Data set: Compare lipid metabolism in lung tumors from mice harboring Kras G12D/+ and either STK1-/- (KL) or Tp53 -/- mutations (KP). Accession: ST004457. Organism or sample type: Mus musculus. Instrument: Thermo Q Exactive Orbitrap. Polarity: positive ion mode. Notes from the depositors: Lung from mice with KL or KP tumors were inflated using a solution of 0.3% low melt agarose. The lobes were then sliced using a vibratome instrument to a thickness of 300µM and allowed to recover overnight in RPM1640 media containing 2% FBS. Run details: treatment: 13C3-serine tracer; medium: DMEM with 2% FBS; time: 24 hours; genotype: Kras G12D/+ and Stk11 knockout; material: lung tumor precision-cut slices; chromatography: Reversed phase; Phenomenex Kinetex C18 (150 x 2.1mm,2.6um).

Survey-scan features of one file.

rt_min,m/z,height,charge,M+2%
14.98,867.726,1.7e7,-,-
15.00,866.723,2.6e7,-,-
15.01,911.819,6.5e6,-,-
15.02,797.662,6.4e6,1,15
15.03,792.707,1.2e8,1,15
15.09,966.754,1.4e7,1,26
15.09,844.731,6.7e6,-,-
15.10,650.644,2.4e8,-,-
15.10,652.650,5.7e7,1,-
15.10,635.643,1.3e7,1,3
15.11,1323.267,6.5e6,1,35
15.12,632.634,1.9e8,1,24
15.12,651.647,1.2e8,-,-
15.12,672.626,1.8e7,1,24
15.13,1322.264,6.2e6,-,-
15.17,556.530,1.1e7,1,7
15.20,676.660,7.3e6,1,23
15.21,544.509,7.2e6,1,9
15.23,830.663,6.7e6,1,23
15.30,916.738,4.0e7,1,23
15.31,843.727,1.9e7,-,-
15.33,642.603,8.6e6,1,11
15.35,607.566,1.3e7,1,9
15.37,902.799,8.2e6,1,-
15.38,781.459,1.9e7,1,7
15.39,656.582,1.1e7,1,10
15.39,872.710,9.9e6,1,-
15.39,634.650,6.7e6,1,-
15.41,942.754,3.9e7,1,24
15.41,565.555,6.3e6,1,8
15.45,785.739,3.4e7,1,13
15.52,654.666,1.1e8,1,9
15.52,652.660,7.6e7,-,-
15.52,653.663,6.9e7,-,-
15.59,892.738,9.2e7,1,20
15.59,897.693,6.1e6,1,23
15.60,692.633,5.6e6,1,-
15.64,976.814,8.7e6,1,27
15.64,951.811,6.5e6,-,-
15.66,973.804,6.4e6,1,-
